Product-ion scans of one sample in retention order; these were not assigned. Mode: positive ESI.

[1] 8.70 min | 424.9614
major, 30-100%: [407.056 406.083 405.111 408.010]
moderate, 5-30%: [389.111 337.057 172.984 352.909 281.007 367.137]

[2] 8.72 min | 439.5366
major, 30-100%: [421.112]
moderate, 5-30%: [423.125 403.040 175.143 420.012 240.990 297.084 278.241 404.991 243.076]

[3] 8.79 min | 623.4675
major, 30-100%: [423.018 551.102 569.090 495.105 368.944 477.065]
moderate, 5-30%: [441.025 423.969 605.317 552.142]

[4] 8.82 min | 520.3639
major, 30-100%: [183.960 502.188]
moderate, 5-30%: [503.124 501.016 184.948]
minor, 0-5%: [484.169]

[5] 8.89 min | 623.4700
major, 30-100%: [423.059 551.099 604.325 605.324 606.307 476.946 368.880 607.145 603.734 603.499]

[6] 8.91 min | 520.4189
major, 30-100%: [502.182 183.987]
moderate, 5-30%: [503.224 501.175]

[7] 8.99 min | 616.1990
major, 30-100%: [599.283 459.033]
moderate, 5-30%: [318.048 319.128 600.212 460.043 272.965 596.296 598.251 176.997]

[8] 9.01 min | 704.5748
major, 30-100%: [684.620 687.453 687.124 685.244 686.471 685.884]
moderate, 5-30%: [337.974 666.611 688.426 659.120]

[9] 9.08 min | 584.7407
major, 30-100%: [566.306 548.304 300.153 318.151 567.333]
moderate, 5-30%: [549.355 282.133 530.261 205.049 504.408]

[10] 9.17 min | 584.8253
major, 30-100%: [566.343 548.330 318.170 300.169]
moderate, 5-30%: [567.353 528.313 549.333 568.330 530.316 550.337]

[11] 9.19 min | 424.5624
major, 30-100%: [406.128 407.094]
moderate, 5-30%: [389.044 319.054 364.960 305.018 380.113 408.078 405.016]
minor, 0-5%: [301.067]

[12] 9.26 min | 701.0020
major, 30-100%: [682.627 683.556]
moderate, 5-30%: [664.681 665.552 684.592 282.130]
minor, 0-5%: [646.568 681.357]

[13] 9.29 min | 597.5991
major, 30-100%: [169.015]
moderate, 5-30%: [169.972 580.230 579.272 487.008 343.003 269.979 581.224 513.974]
minor, 0-5%: [495.397]

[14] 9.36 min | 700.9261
major, 30-100%: [682.614 683.618]
moderate, 5-30%: [664.568 665.555 684.524]
minor, 0-5%: [282.138]

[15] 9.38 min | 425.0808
major, 30-100%: [407.087 406.055 405.043 408.064 377.030]
moderate, 5-30%: [322.196 389.055 283.018 298.981 265.008]

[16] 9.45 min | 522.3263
major, 30-100%: [183.949 504.207]
moderate, 5-30%: [505.205 502.146]
minor, 0-5%: [500.566]

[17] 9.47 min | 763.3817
major, 30-100%: [744.215 745.479 719.222 734.473 720.346 728.374 577.289 718.674 469.078]
moderate, 5-30%: [464.989]

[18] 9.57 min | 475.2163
major, 30-100%: [303.064 457.054 349.047]
moderate, 5-30%: [456.153 458.047 304.042 455.166 331.054 178.964 350.038]

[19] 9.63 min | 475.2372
major, 30-100%: [303.057 349.018 457.013]
moderate, 5-30%: [304.061 331.022 350.033 313.051 179.018 458.097 206.985]

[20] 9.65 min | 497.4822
major, 30-100%: [371.026]
moderate, 5-30%: [372.012 353.018 325.077 354.053]

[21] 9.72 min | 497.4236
major, 30-100%: [371.011]
moderate, 5-30%: [353.038 372.023 480.111 479.108 325.032 353.996]
minor, 0-5%: [481.203]

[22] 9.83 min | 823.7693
major, 30-100%: [623.199 769.296 569.144 751.315 423.001 677.307 695.360]
moderate, 5-30%: [624.173 369.016 477.019]

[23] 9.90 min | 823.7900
major, 30-100%: [806.425 805.404 804.458 623.204 751.260 497.077 745.282 807.356 677.217]
moderate, 5-30%: [513.076]

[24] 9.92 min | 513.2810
major, 30-100%: [495.091 369.005 325.082 496.070]
moderate, 5-30%: [370.042 493.235 326.012 465.094 494.127 440.089]

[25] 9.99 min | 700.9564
major, 30-100%: [682.654 683.563]
moderate, 5-30%: [664.699 684.584 665.660]
minor, 0-5%: [444.144]

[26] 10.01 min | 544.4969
major, 30-100%: [377.146 529.175]
moderate, 5-30%: [378.209 393.107 526.260 411.127 402.904 525.029 528.058 441.004]

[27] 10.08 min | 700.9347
major, 30-100%: [682.654 683.591]
moderate, 5-30%: [664.638 665.624 682.955 646.576 684.624]
minor, 0-5%: [282.180]

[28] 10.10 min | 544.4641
major, 30-100%: [377.102 525.070 524.299]
moderate, 5-30%: [378.070 500.117 526.219 526.907 283.161 217.011 457.147]

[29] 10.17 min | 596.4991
major, 30-100%: [578.383 339.985 322.013]
moderate, 5-30%: [560.303 579.336 294.156 330.222 561.306 312.106 204.995]

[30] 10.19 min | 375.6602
major, 30-100%: [249.021 251.028 249.994]
moderate, 5-30%: [235.002 208.980 223.042 263.091 157.018 159.087 290.973]

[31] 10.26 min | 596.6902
major, 30-100%: [578.333 322.026 579.263 560.313 340.026]
moderate, 5-30%: [304.047 580.223 561.299 294.118 330.176]

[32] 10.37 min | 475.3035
major, 30-100%: [457.051 331.091 349.077 458.066]
moderate, 5-30%: [455.058 303.049 332.115 456.075 473.193 439.163]

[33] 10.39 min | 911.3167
major, 30-100%: [467.138]
moderate, 5-30%: [465.158 468.140 466.163 469.121]

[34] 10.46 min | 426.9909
major, 30-100%: [409.088 407.067]
moderate, 5-30%: [303.019 408.101 285.061 410.047 339.013 228.951 297.071 391.072]

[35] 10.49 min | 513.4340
major, 30-100%: [356.942 387.037 495.027 452.995 425.013 302.944 410.925 387.989 496.072]
moderate, 5-30%: [369.015]

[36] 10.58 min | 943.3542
major, 30-100%: [483.145 465.155 499.096 481.158 467.145 466.181 497.122]
moderate, 5-30%: [484.145 479.180 498.128]

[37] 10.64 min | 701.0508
major, 30-100%: [682.646 683.598]
moderate, 5-30%: [664.618 684.602 665.716]
minor, 0-5%: [282.142 646.572 682.964]

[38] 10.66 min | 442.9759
major, 30-100%: [315.044 425.096 423.066 424.133 426.138]
moderate, 5-30%: [407.041 397.174 316.041 405.086 408.123]

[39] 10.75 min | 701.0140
major, 30-100%: [682.665 683.591]
moderate, 5-30%: [664.639 684.621 665.603 682.954]

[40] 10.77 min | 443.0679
major, 30-100%: [425.090 423.040 407.064 426.086]
moderate, 5-30%: [424.101 395.105 409.167 408.081 315.035 397.114]

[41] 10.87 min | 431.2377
major, 30-100%: [411.118 413.149]
moderate, 5-30%: [395.070 271.018 371.127 383.109 396.077 393.085 283.064 305.014]

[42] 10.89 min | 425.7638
major, 30-100%: [389.091 407.083 319.026 409.115 244.948]
moderate, 5-30%: [390.082 408.131 371.082 301.012 277.054]

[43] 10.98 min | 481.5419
major, 30-100%: [355.032]
moderate, 5-30%: [356.005 465.128 282.984 383.046 463.106]
minor, 0-5%: [423.172]

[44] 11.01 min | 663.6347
major, 30-100%: [523.365]
moderate, 5-30%: [551.137 583.127 645.316 607.267 644.386 331.936 495.160 608.243 646.577]

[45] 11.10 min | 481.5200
major, 30-100%: [465.120 355.042]
moderate, 5-30%: [356.016 283.059 463.076 466.164]

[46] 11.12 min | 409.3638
major, 30-100%: [391.101 267.026 285.036 339.053 379.093]
moderate, 5-30%: [389.055 283.024 392.084 268.059 307.040]

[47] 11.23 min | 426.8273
major, 30-100%: [409.080]
moderate, 5-30%: [391.101 381.089 285.029 284.208 282.994 365.047 410.091 267.039 407.056]

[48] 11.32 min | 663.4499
major, 30-100%: [543.320 544.297 523.314]
moderate, 5-30%: [644.491 551.125 645.420 607.247 644.216 646.461 647.322]

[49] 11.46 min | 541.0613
major, 30-100%: [459.980 458.954 459.653 316.061 458.724 315.059]
moderate, 5-30%: [333.078 460.111 458.089 460.774]

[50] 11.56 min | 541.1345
major, 30-100%: [458.995 315.061 459.993 316.007 333.101 459.702]
moderate, 5-30%: [458.059 458.293 334.071 460.871]

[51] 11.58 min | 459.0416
major, 30-100%: [315.070 333.038]
moderate, 5-30%: [316.047 334.073]

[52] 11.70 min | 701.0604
major, 30-100%: [682.653 683.588]
moderate, 5-30%: [664.719 682.911 684.637 665.712]

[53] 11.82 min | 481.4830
major, 30-100%: [355.071 461.075]
moderate, 5-30%: [357.049 356.055 443.011 462.006 433.068 444.091]

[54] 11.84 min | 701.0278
major, 30-100%: [682.646 683.589]
moderate, 5-30%: [664.647 684.605 665.694 682.941 282.203]
minor, 0-5%: [646.593]

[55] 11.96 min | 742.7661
major, 30-100%: [463.132 724.545]
moderate, 5-30%: [468.203 486.242 722.575 464.093 601.495 725.526 723.597 737.508]

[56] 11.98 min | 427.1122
major, 30-100%: [408.076 409.080 407.113 244.005 285.030 393.089]
moderate, 5-30%: [410.171 392.089 391.142 283.014]

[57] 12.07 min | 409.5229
major, 30-100%: [284.021 285.024 267.014 391.075 283.012]
moderate, 5-30%: [365.092 248.974 392.072 227.050 286.020]

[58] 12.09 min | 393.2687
major, 30-100%: [375.109 267.011 268.006 376.109 269.027 309.063]
moderate, 5-30%: [335.071 323.041 251.082 305.068]

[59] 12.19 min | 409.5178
major, 30-100%: [391.125 266.998 285.013 283.945]
moderate, 5-30%: [283.006 264.956 239.124 392.076 248.994 389.086]

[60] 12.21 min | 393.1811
major, 30-100%: [375.112 268.032 267.051 309.089]
moderate, 5-30%: [249.022 269.080 251.047 265.042 373.103 290.898]

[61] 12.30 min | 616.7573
major, 30-100%: [301.103 598.450 360.098]
moderate, 5-30%: [599.441 302.110 361.111 300.202 317.052]
minor, 0-5%: [282.192]

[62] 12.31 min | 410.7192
major, 30-100%: [393.125]
moderate, 5-30%: [191.017 394.095 267.045 215.041 173.045 391.098 175.016 265.014 213.048]

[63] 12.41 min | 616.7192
major, 30-100%: [301.103 489.126 598.459 360.091 491.097 490.126]
moderate, 5-30%: [533.156 535.131 599.464 302.084]

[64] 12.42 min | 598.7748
major, 30-100%: [458.183 459.169]
moderate, 5-30%: [216.022 342.054 460.237 446.106 197.903 473.169]
minor, 0-5%: [442.129]

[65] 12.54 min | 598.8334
major, 30-100%: [458.177]
moderate, 5-30%: [459.170 215.972 579.116 581.258 442.130 465.179 377.026 473.074 486.074]

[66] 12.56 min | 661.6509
major, 30-100%: [642.486 535.129 489.143 644.365 551.297 643.307 407.075 495.046 405.109 404.903]

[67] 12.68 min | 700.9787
major, 30-100%: [682.663 683.604]
moderate, 5-30%: [664.629 684.513 665.620 282.157]

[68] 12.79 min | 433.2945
major, 30-100%: [415.106 289.178 350.084 311.022 335.116]
moderate, 5-30%: [431.022 276.990 416.042 184.896 376.992]

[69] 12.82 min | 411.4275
major, 30-100%: [353.092 269.050 393.085 354.140]
moderate, 5-30%: [285.025 287.014 191.016 229.038 391.076 267.008]

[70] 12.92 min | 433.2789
major, 30-100%: [416.061 247.178 395.147 413.067 294.147 399.803 251.990 397.085 414.155 246.177]

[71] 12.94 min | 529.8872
major, 30-100%: [271.197 270.167]
moderate, 5-30%: [272.141 301.062 441.124 510.316 269.907 282.101 301.261 300.107]

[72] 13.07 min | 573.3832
major, 30-100%: [312.109 555.279 311.108 526.263 554.251]
moderate, 5-30%: [284.219 313.141 427.990 283.153 557.340]

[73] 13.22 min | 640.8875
major, 30-100%: [283.123]
moderate, 5-30%: [595.334 284.143 352.742 383.034 623.318 622.544 471.171 409.026 622.322]

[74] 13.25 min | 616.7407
major, 30-100%: [360.150]
moderate, 5-30%: [361.137 300.145 282.221 598.501 318.092 283.128 599.562]
minor, 0-5%: [342.192]

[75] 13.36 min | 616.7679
major, 30-100%: [360.149 309.199 331.123 559.022 360.970 597.318 300.108 598.518 283.166]
moderate, 5-30%: [491.051]

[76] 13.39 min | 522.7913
major, 30-100%: [298.228 270.186]
moderate, 5-30%: [299.232 271.271 300.103 311.241 268.073 394.147]
minor, 0-5%: [271.072]

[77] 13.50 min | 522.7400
major, 30-100%: [298.209 270.153 299.279]
moderate, 5-30%: [271.165 504.258 503.212 176.898 505.120 401.022 239.031]

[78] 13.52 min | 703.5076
major, 30-100%: [683.576 684.498 531.306]
moderate, 5-30%: [685.408 503.069 421.048 559.245 686.453 585.239 577.366]

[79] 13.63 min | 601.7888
major, 30-100%: [438.147 372.990 564.928 286.116 245.772 447.053 314.960 549.367 585.273 521.288]

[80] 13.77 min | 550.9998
major, 30-100%: [298.183]
moderate, 5-30%: [299.145 283.022 299.304 534.302 296.163 264.060 339.129 177.180 312.084]

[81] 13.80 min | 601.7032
major, 30-100%: [583.191 565.474 329.947 265.116 306.994 462.211 585.245 474.084]
moderate, 5-30%: [584.399 527.300]

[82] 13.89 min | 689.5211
major, 30-100%: [687.483 559.342 515.132 547.272 391.041 670.441 686.786 464.069 575.291 557.236]

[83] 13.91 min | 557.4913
major, 30-100%: [555.268 299.361 370.898 528.428 411.304 270.199 407.022 446.990 420.178 538.540]

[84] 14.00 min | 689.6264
major, 30-100%: [671.340 409.121 434.961 607.152 670.463 506.242 607.381 588.250 407.144 622.678]

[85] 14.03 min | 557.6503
major, 30-100%: [538.282 328.209 176.935 370.920 312.748 298.303 539.119 297.147 540.147 300.178]

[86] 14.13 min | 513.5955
major, 30-100%: [283.959 328.053 498.176 277.084 220.096]
moderate, 5-30%: [259.986 311.173 412.980 221.031]

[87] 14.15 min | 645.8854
major, 30-100%: [628.365 565.272 558.150 390.974 547.188 563.224 629.292 571.303 460.080 533.150]

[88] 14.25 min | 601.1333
major, 30-100%: [581.147 583.229 458.048 369.772 527.213 414.866 214.928 288.897 513.147 521.460]

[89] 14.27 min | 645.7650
major, 30-100%: [331.013 489.146 221.084 388.941 483.028 626.408 565.212 416.943 511.148 628.342]

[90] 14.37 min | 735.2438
major, 30-100%: [653.359 501.184 519.226 654.333 502.212]
moderate, 5-30%: [385.128 520.234 731.515 733.525 521.212]

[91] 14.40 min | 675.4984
major, 30-100%: [563.242 541.209 673.522 335.014 418.921 561.353 388.943 391.041]
moderate, 5-30%: [657.376 658.485]

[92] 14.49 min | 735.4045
major, 30-100%: [733.519 655.163 645.331 502.168]
moderate, 5-30%: [654.285 716.610 675.272 655.579 490.238 715.490]

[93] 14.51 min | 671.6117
major, 30-100%: [653.412 583.314 654.388 669.430 335.066 584.288]
moderate, 5-30%: [542.264 391.056 559.249 502.202]

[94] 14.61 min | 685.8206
major, 30-100%: [515.225 428.133 683.449 681.401]
moderate, 5-30%: [666.531 654.213 684.311 680.389 653.250 651.417]

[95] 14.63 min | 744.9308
major, 30-100%: [663.356 463.059 664.397]
moderate, 5-30%: [464.071 607.274 608.290 665.465 465.044 354.930 675.378]

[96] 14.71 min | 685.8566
major, 30-100%: [669.431 615.369 515.235 428.264 429.110 272.887 598.095 683.504 526.182 255.147]

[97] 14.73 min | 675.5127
major, 30-100%: [335.058 391.049 541.175]
moderate, 5-30%: [418.973 336.039 533.248 542.294 673.402 392.014 659.404]

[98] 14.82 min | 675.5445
major, 30-100%: [541.189 673.402 418.896 631.464 336.002 542.235 656.835 657.480 592.007 545.260]

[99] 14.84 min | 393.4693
major, 30-100%: [268.011 269.024]
moderate, 5-30%: [267.028 335.073 251.041 199.038 211.024 226.968 171.041 270.106]

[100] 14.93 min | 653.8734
major, 30-100%: [317.021]
moderate, 5-30%: [373.054 318.041 455.209]
minor, 0-5%: [634.603]

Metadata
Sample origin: Fungi
MS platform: amaZon X
Preparation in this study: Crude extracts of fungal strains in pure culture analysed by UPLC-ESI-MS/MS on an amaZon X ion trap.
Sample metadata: material: crude extract of pure fungal culture; method: UPLC-ESI-MS/MS, amaZon X; setting: root endosphere isolate
Title: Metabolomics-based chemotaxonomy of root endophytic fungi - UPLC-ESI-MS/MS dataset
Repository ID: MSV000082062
